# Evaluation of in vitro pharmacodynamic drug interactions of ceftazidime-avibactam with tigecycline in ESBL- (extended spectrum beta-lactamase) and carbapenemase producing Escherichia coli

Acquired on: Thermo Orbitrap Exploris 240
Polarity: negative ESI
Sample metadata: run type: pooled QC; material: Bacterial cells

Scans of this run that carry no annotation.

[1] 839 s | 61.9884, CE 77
61.9885 10000;
45.9935 704

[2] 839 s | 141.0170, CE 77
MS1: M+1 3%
59.0139 10000

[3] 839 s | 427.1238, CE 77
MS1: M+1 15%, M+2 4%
227.0442 10000;
427.1232 1498;
78.9594 820;
128.0365 483;
383.1288 460;
150.8151 453

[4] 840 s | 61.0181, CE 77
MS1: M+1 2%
61.0182 10000

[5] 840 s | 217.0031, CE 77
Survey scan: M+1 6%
59.0139 10000;
174.9928 3113;
217.0021 1247;
78.9028 483;
119.8721 457

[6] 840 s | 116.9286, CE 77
116.9287 10000;
73.0294 3870;
99.9262 3745;
64.0118 583;
46.9163 573

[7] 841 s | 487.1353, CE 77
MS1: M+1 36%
96.9602 10000;
79.9578 1918;
158.0724 1639;
53.5545 1296;
52.1130 1295

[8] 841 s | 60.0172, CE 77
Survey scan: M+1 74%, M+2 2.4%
60.0173 10000

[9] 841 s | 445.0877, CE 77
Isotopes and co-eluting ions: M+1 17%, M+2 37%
445.0859 10000;
199.0019 6294;
50.9310 5957;
62.9027 4924

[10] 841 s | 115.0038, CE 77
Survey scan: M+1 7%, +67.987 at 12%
71.0139 10000;
115.0037 2001

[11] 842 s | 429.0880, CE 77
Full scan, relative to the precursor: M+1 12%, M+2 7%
229.0428 10000;
128.0355 8115;
306.0781 6685;
77.8975 6191;
187.8580 5322

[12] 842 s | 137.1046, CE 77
137.1046 10000;
119.0177 3411;
99.9262 2698
